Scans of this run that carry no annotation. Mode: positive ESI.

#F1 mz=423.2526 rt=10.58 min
199.000 14
180.989 100
162.978 32
152.995 46
134.982 9

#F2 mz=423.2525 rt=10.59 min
421.256 5
421.225 6
198.998 19
181.992 9
180.989 100
162.978 44
154.999 5
152.995 57
134.982 16

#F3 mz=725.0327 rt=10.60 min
233.178 37
231.191 23
214.152 22
175.134 23
173.153 100
117.090 61
115.112 39

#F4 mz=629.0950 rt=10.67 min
629.095 100
622.434 4
621.417 11
563.376 10
525.352 4
506.338 3
505.333 10
496.333 5
467.307 5
448.299 3
447.293 14
438.289 8
409.766 4
409.266 7
389.250 8
380.242 5
331.209 4
317.171 9
313.198 7
249.060 4
233.177 4
232.110 5
209.025 3
203.092 7
186.123 3
175.131 4
174.071 7
117.092 7

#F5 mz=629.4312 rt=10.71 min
629.431 100
622.426 5
621.418 14
564.381 5
563.377 17
525.351 6
505.334 16
496.331 6
467.310 9
447.291 15
438.788 3
438.285 8
409.773 4
409.266 9
400.261 4
389.249 13
380.245 6
371.240 7
331.211 5
317.172 3
313.198 5
233.116 4
232.112 5
175.132 6
175.070 5
174.070 5
157.104 4
117.090 10

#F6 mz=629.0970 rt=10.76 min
629.096 100
622.426 3
621.421 9
563.372 9
525.850 3
525.354 4
506.340 3
505.333 9
496.830 4
496.327 3
467.310 7
447.293 10
438.289 6
409.268 5
389.251 10
380.245 5
371.241 3
351.225 4
331.212 3
313.197 3
233.174 3
232.113 4
203.092 5
186.122 3
175.133 5
174.072 3
157.103 3
117.092 6

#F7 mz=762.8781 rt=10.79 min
737.506 94
680.463 50
679.462 90
621.430 55
563.378 87
554.374 34
525.357 59
505.336 80
496.330 73
467.809 47
467.308 64
448.295 36
447.294 100
438.289 63
409.271 57
389.248 55
380.242 34
351.226 43
328.183 37
261.136 49
233.177 71
215.145 54
175.133 91
174.072 52
157.120 35
117.090 67
115.075 37
99.081 58

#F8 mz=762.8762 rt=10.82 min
737.497 43
679.458 54
621.421 55
612.411 28
563.372 45
554.373 51
525.850 32
525.350 52
505.329 48
496.832 30
496.326 40
467.812 44
467.311 52
447.292 83
438.287 71
409.772 32
409.267 55
389.251 53
371.240 31
261.134 41
233.175 31
215.146 32
186.124 40
175.131 62
157.120 48
117.091 100
115.076 32
99.079 39

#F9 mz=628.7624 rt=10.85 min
628.761 100
621.419 7
583.402 4
564.399 3
563.375 8
554.366 4
525.351 3
505.335 4
496.325 5
481.228 3
467.808 3
467.316 4
447.290 8
438.288 9
409.271 4
389.248 9
380.244 6
371.240 6
313.198 5
307.106 4
261.134 3
203.089 4
186.123 3
175.130 6
174.072 8
117.092 7
115.076 4
108.084 4

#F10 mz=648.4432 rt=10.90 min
648.442 100
622.423 4
621.419 9
563.372 8
525.354 5
505.335 9
496.831 4
496.330 5
467.816 3
467.307 5
448.293 4
447.291 11
438.287 6
409.264 6
389.248 8
380.745 4
380.245 6
338.108 5
337.104 33
331.205 3
313.196 4
232.113 4
203.093 3
175.132 3
174.070 3
157.103 3
117.090 7
115.076 4

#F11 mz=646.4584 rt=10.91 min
621.420 78
564.380 31
563.375 82
525.352 43
506.339 28
505.334 90
496.331 43
467.309 44
448.295 25
447.293 69
438.791 31
438.286 52
409.768 30
409.266 47
389.250 67
380.752 27
380.248 59
371.241 28
351.223 32
337.103 100
331.208 31
233.176 30
232.114 32
186.124 27
175.132 45
174.071 27
157.120 34
117.091 58

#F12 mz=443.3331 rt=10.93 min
443.335 100
441.323 3
389.171 14
371.157 5
333.107 8
315.094 7
287.102 4
259.033 7
233.083 3
231.045 3
179.067 9

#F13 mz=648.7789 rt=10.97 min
648.779 100
621.419 15
583.394 6
564.377 5
563.378 13
525.348 7
506.338 6
505.335 14
496.331 5
467.810 6
467.310 9
448.294 6
447.291 18
438.289 11
409.266 11
389.248 14
380.746 7
380.246 8
351.226 6
337.103 26
331.208 7
313.199 8
233.172 5
232.114 6
203.093 6
175.133 9
157.102 5
117.091 13

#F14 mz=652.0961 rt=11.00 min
649.785 8
649.447 24
649.111 62
648.778 100
648.444 71
648.109 10
621.417 7
597.315 6
563.378 5
539.266 4
505.334 8
481.231 8
447.295 6
423.191 6
365.147 4
338.108 14
337.104 52
307.105 6
261.132 4
251.059 4
249.062 6
233.111 5
232.113 9
209.030 6
204.092 5
203.093 8
175.069 4
174.071 12

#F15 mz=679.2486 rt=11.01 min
367.141 4
366.139 23
366.097 3
365.136 100
338.107 9
337.104 41

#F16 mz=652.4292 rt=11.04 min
649.780 10
649.449 25
649.116 48
648.777 50
622.415 5
621.416 10
597.312 5
563.380 10
539.265 5
505.337 5
481.229 10
447.294 5
425.184 6
423.191 5
365.148 9
338.107 18
337.104 100
307.101 7
261.135 13
249.061 15
247.049 8
232.112 11
209.031 8
204.089 6
203.093 13
174.071 12
155.079 8
117.091 5

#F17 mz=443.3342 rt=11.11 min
443.334 100
441.322 4
390.171 3
389.174 12
333.106 5
315.095 12
259.031 7
179.069 9

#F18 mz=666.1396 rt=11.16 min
622.418 25
621.417 95
564.379 27
563.378 59
525.851 26
525.359 32
506.332 23
505.336 79
496.834 27
496.329 41
467.308 59
448.290 24
447.295 100
439.285 25
438.289 55
409.268 66
389.254 66
380.241 44
371.244 33
351.228 23
313.198 33
233.171 40
186.126 41
175.133 56
157.120 29
117.092 91
115.075 36
99.082 38

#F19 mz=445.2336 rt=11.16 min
445.233 32
443.333 100
389.171 17
343.160 7
333.109 7
315.096 18
259.035 13
179.070 11
115.963 4

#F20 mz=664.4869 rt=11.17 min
622.426 25
621.417 81
563.380 44
554.380 37
525.854 26
525.352 48
506.335 32
505.335 100
496.329 34
467.811 25
467.310 57
448.297 32
447.289 97
438.288 54
409.767 26
409.266 66
389.249 68
380.250 46
371.238 34
351.224 32
331.208 32
313.197 24
233.174 50
186.123 58
175.131 58
157.121 38
117.089 39
115.075 28

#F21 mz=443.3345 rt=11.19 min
443.334 100
441.320 5
440.474 4
389.167 16
371.161 5
333.107 9
315.098 11
277.034 3
259.036 14
179.068 7

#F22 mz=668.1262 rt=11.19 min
668.125 100
621.420 17
564.385 6
563.377 10
525.355 7
505.334 16
496.332 12
467.812 7
467.309 12
448.298 7
447.292 17
438.791 6
438.287 18
409.770 7
409.267 17
390.257 6
389.252 16
380.750 5
380.247 12
351.225 9
331.208 6
313.198 7
233.174 6
203.091 5
186.122 9
175.131 8
157.120 5
117.091 9

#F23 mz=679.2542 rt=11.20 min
367.143 3
366.140 25
365.135 100
339.110 5
338.110 6
337.106 50

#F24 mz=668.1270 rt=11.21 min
668.126 100
622.419 5
621.417 15
564.378 5
563.376 13
554.371 6
525.354 8
505.332 12
496.328 9
467.816 7
467.312 9
448.299 5
447.291 18
438.790 8
438.289 15
409.268 15
390.255 5
389.251 18
380.247 10
371.241 7
351.228 7
331.208 5
313.203 6
233.175 5
186.123 7
175.133 7
157.122 5
117.092 10

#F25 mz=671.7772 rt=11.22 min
669.128 14
668.795 38
668.461 77
668.126 100
667.793 12
655.363 4
621.420 10
597.310 5
563.378 6
541.267 5
539.270 7
505.327 6
481.229 10
423.190 7
365.146 5
307.097 9
305.088 5
262.136 4
261.137 8
249.062 9
247.049 5
233.113 4
232.114 7
209.031 9
204.091 6
203.094 9
174.071 13
155.078 5

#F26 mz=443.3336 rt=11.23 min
443.334 100
440.468 4
390.172 4
389.168 12
333.112 5
315.096 9
259.035 6
179.066 10

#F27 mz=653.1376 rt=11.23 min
621.416 6
564.388 3
563.377 5
505.334 7
447.292 5
389.248 4
387.239 3
339.114 6
338.108 17
337.105 100
233.172 10
195.803 3
175.134 13
166.128 6
157.123 13
137.108 13
117.090 7
115.076 11
108.086 17
101.060 4
99.081 7

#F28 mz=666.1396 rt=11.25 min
622.422 29
621.415 81
564.382 28
563.375 73
525.860 23
525.353 30
506.337 23
505.336 81
496.330 42
467.813 29
467.309 58
447.293 100
438.790 32
438.290 70
409.767 28
409.268 52
389.249 71
380.245 49
342.222 24
331.208 28
313.198 34
233.174 39
186.123 40
175.133 46
157.121 38
157.105 35
117.091 65
99.081 27

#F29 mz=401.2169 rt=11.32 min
399.310 100
399.219 3
373.192 5
355.182 3
354.672 5
354.178 13
353.679 26
353.180 33
352.679 66
346.160 7
345.164 5
344.665 11
325.151 5
291.074 4
278.081 6
271.110 8
266.097 4
264.100 16
262.051 4
250.056 9
248.072 17
224.071 4
208.036 4
191.143 13
173.130 3
147.116 10
117.959 4
115.966 5

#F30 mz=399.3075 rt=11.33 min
399.307 100
353.678 7
353.179 11
352.677 48
344.664 3
278.080 5
271.105 9
264.101 17
248.071 14
208.042 8
191.143 9
147.116 11
133.971 3
116.971 3
115.962 4

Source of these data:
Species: Homo sapiens
Acquired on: maXis
Preparation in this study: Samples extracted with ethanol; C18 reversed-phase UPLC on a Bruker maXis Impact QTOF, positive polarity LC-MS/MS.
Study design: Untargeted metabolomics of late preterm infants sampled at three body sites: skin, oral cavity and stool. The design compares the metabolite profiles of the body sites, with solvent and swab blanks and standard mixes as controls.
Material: oral cavity swab
Method: C18 RP-UPLC maXis Impact positive mode
Clinical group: healthy late preterm infant
